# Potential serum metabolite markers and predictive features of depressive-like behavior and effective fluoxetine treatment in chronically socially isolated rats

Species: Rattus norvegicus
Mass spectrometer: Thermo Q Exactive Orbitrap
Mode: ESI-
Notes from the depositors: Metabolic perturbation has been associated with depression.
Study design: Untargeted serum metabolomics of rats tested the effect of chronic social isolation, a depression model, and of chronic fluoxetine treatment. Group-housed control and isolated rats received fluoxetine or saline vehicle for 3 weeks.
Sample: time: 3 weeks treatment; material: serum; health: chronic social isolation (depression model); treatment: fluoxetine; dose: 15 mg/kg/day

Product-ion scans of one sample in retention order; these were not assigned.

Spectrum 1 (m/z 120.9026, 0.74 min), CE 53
n,Peak m/z,Relative intensity
1,56.7947,47
2,58.6726,46
3,61.1352,57
4,82.1981,51
5,85.6604,53
6,90.5561,57
7,91.9754,100

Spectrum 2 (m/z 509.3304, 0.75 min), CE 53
n,Peak m/z,Relative intensity
1,79.9577,100
2,80.9657,7
3,91.9732,5
4,163.0783,12

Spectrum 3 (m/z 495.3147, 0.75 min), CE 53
n,Peak m/z,Relative intensity
1,79.9576,100
2,121.0668,17
3,149.0630,26
4,193.0089,12
5,229.0183,27
6,294.2272,13
7,412.2973,14
8,495.3090,59

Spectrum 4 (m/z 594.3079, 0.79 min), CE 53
n,Peak m/z,Relative intensity
1,71.0184,66
2,149.1659,100
3,306.2224,90
4,534.1829,99

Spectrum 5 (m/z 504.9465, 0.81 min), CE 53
n,Peak m/z,Relative intensity
1,91.9745,10
2,121.0108,20
3,141.0172,11
4,151.0893,10
5,161.0232,100
6,240.9797,16
7,272.8293,10
8,504.9471,27

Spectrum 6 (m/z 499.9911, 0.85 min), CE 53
n,Peak m/z,Relative intensity
1,50.2636,45
2,56.6131,44
3,75.7476,45
4,91.9762,100
5,97.3917,49
6,132.4075,56
7,173.3119,54
8,249.4759,67

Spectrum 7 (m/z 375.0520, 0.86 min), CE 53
n,Peak m/z,Relative intensity
1,73.0085,8
2,79.9577,25
3,80.9657,6
4,91.9753,6
5,95.9531,14
6,96.9611,15
7,121.0109,23
8,141.0168,8
9,161.0230,100
10,213.0240,4
11,375.0523,44

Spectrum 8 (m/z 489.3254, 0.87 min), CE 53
n,Peak m/z,Relative intensity
1,79.9576,32
2,91.9757,8
3,95.9532,16
4,96.9610,100
5,489.3246,31

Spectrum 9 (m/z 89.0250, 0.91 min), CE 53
n,Peak m/z,Relative intensity
1,70.0615,1
2,71.0139,2
3,87.0092,3
4,89.0251,100

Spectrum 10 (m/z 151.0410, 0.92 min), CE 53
n,Peak m/z,Relative intensity
1,66.9253,5
2,91.0196,9
3,92.0230,8
4,93.0308,39
5,95.0149,22
6,96.0181,39
7,108.0229,17
8,109.0264,52
9,136.0180,12
10,137.0212,100

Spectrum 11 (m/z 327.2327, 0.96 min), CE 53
n,Peak m/z,Relative intensity
1,79.9577,66
2,81.9535,71
3,81.9620,22
4,91.9760,20
5,96.9884,12
6,119.0515,89
7,120.0548,21
8,133.0673,39
9,182.8202,14
10,183.0128,17
11,184.0154,24
12,185.0071,100
13,199.0236,67

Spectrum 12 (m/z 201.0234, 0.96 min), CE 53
n,Peak m/z,Relative intensity
1,79.9577,37
2,106.0436,25
3,121.0673,100
4,201.0235,41

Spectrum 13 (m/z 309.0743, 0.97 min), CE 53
n,Peak m/z,Relative intensity
1,56.0663,27
2,69.8910,31
3,91.9739,53
4,123.0903,33
5,161.0233,100
6,175.1352,37
7,242.7407,31

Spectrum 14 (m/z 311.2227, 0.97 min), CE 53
n,Peak m/z,Relative intensity
1,79.9577,48
2,119.0515,71
3,133.0672,7
4,183.0128,100
5,197.0284,12
6,249.2223,9
7,311.2220,28

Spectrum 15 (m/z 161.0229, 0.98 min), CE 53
n,Peak m/z,Relative intensity
1,74.0119,100
2,88.0872,40
3,91.9718,59
4,91.9771,85
5,122.0143,65
6,140.1356,42

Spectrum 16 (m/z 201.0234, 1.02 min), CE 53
n,Peak m/z,Relative intensity
1,78.9775,5
2,79.9577,43
3,80.9249,7
4,91.9757,7
5,107.0471,23
6,121.0673,9
7,122.0707,100
8,130.0886,9
9,158.0702,21
10,158.1202,8

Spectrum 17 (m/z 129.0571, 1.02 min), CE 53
n,Peak m/z,Relative intensity
1,84.9437,4
2,85.0303,5
3,101.0618,6
4,129.0571,100

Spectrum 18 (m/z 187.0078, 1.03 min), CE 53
n,Peak m/z,Relative intensity
1,79.9578,23
2,106.0438,4
3,107.0516,100
4,123.0467,5
5,187.0079,24

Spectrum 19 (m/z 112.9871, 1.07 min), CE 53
n,Peak m/z,Relative intensity
1,68.9957,100

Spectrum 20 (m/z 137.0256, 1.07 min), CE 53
n,Peak m/z,Relative intensity
1,70.0166,7
2,93.0354,100
3,99.9268,14
4,137.0252,12

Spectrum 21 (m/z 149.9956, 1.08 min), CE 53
n,Peak m/z,Relative intensity
1,53.0897,21
2,63.8480,20
3,77.8359,27
4,106.0059,88
5,124.7280,24
6,140.5263,21
7,149.9956,100

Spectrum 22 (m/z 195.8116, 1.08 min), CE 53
n,Peak m/z,Relative intensity
1,91.9747,6
2,160.8434,100
3,195.8120,38

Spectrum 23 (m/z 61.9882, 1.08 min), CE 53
n,Peak m/z,Relative intensity
1,61.9882,100

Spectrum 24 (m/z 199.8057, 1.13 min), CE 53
n,Peak m/z,Relative intensity
1,66.0212,81
2,111.1200,77
3,129.9254,71
4,162.8398,100

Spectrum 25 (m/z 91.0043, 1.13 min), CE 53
n,Peak m/z,Relative intensity
1,60.8760,100
2,80.3142,96

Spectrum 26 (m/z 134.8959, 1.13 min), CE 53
n,Peak m/z,Relative intensity
1,99.9267,60
2,112.0342,6
3,134.8960,100

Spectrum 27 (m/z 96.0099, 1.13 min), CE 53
n,Peak m/z,Relative intensity
1,50.0033,41
2,68.0142,100
3,81.9787,11
4,96.0100,43

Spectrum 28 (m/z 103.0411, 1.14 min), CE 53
n,Peak m/z,Relative intensity
1,51.9641,35
2,59.0137,69
3,66.0616,41
4,73.0297,100
5,103.0412,59

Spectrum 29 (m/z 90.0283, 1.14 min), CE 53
n,Peak m/z,Relative intensity
1,53.0216,24
2,53.3878,17
3,54.2471,20
4,58.0719,18
5,80.5792,20
6,83.7664,24
7,90.0288,100

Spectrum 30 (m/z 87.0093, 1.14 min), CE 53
n,Peak m/z,Relative intensity
1,56.7992,82
2,56.9510,74
3,65.4328,83
4,70.7343,77
5,71.2934,100
6,78.9016,88

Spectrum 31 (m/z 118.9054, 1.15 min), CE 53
n,Peak m/z,Relative intensity
1,50.3274,73
2,51.8957,87
3,54.4550,72
4,56.8630,77
5,57.4304,78
6,64.5140,80
7,67.1225,96
8,70.2897,97
9,73.3787,100
10,81.8115,84
11,96.4425,85
12,103.9095,85

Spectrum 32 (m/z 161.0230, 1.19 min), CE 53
n,Peak m/z,Relative intensity
1,51.7426,27
2,69.8167,30
3,70.5810,27
4,73.0086,30
5,118.1468,30
6,119.2602,34
7,154.3296,35
8,161.0230,100

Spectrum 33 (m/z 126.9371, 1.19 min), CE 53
n,Peak m/z,Relative intensity
1,51.5374,84
2,73.1348,85
3,77.1120,79
4,91.9742,100
5,96.2969,94
6,111.5816,93

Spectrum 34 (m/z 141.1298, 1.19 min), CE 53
n,Peak m/z,Relative intensity
1,59.0246,29
2,85.0665,100
3,113.0989,83
4,141.1296,58

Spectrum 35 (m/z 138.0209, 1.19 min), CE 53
n,Peak m/z,Relative intensity
1,52.3384,9
2,56.6073,7
3,57.2736,7
4,84.8285,9
5,108.0230,70
6,138.0208,100

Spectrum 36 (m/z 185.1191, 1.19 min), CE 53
n,Peak m/z,Relative intensity
1,59.0138,42
2,91.9764,94
3,114.1014,52
4,142.1334,100

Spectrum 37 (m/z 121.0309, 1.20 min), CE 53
n,Peak m/z,Relative intensity
1,54.0035,6
2,59.0495,6
3,75.9499,6
4,121.0308,100

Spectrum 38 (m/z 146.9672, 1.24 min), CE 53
n,Peak m/z,Relative intensity
1,61.9882,100
2,90.1074,20
3,91.9745,35
4,106.9284,21

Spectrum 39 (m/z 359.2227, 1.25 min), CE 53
n,Peak m/z,Relative intensity
1,91.9751,42
2,197.0151,42
3,236.0685,45
4,259.2489,40
5,347.1145,43
6,359.2231,100

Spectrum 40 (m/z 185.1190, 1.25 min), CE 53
n,Peak m/z,Relative intensity
1,59.0136,100
2,91.9760,33
3,92.0259,28
4,95.8747,30
5,107.8682,34
6,114.0459,31

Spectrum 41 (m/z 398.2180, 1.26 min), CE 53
n,Peak m/z,Relative intensity
1,61.9882,86
2,91.9725,100
3,104.9118,64
4,108.0148,55
5,241.9065,77
6,297.1241,77
7,334.0692,81

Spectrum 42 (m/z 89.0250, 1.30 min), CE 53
n,Peak m/z,Relative intensity
1,52.2290,2
2,54.4453,2
3,59.5043,2
4,71.5275,2
5,75.1033,2
6,89.0251,100

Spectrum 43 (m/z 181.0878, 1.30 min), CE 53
n,Peak m/z,Relative intensity
1,56.9571,31
2,91.9738,47
3,95.9425,31
4,98.0139,35
5,137.0987,100
6,144.1303,34
7,159.8996,36

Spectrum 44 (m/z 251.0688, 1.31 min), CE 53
n,Peak m/z,Relative intensity
1,145.0283,100
2,162.0942,12
3,189.0173,24
4,248.2527,13

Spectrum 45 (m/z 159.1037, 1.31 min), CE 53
n,Peak m/z,Relative intensity
1,52.2351,35
2,58.3069,37
3,59.0137,100
4,74.7105,39
5,91.9760,59
6,124.6605,46

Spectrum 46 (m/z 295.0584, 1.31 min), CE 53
n,Peak m/z,Relative intensity
1,76.0537,48
2,85.9151,49
3,91.9720,60
4,91.9766,100
5,100.8570,62
6,131.1557,53
7,134.1254,60
8,145.0280,77

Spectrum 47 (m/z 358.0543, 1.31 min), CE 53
n,Peak m/z,Relative intensity
1,59.9478,45
2,75.0261,42
3,91.9769,100
4,93.9959,52
5,105.9817,47
6,147.1066,51
7,169.1709,53

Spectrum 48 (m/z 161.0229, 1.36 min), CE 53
n,Peak m/z,Relative intensity
1,50.9901,48
2,74.0120,100
3,124.3049,53

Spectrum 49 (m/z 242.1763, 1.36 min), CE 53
n,Peak m/z,Relative intensity
1,74.0118,7
2,122.0143,19
3,161.0230,11
4,162.0265,100

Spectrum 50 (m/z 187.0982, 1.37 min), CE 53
n,Peak m/z,Relative intensity
1,57.0343,6
2,91.9735,5
3,97.0668,17
4,106.0989,4
5,123.0828,6
6,125.0984,100
7,129.0566,5
8,143.0515,18
9,187.0981,69

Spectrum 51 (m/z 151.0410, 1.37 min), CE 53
n,Peak m/z,Relative intensity
1,91.9746,11
2,107.0515,100
3,121.0306,5
4,151.0415,19
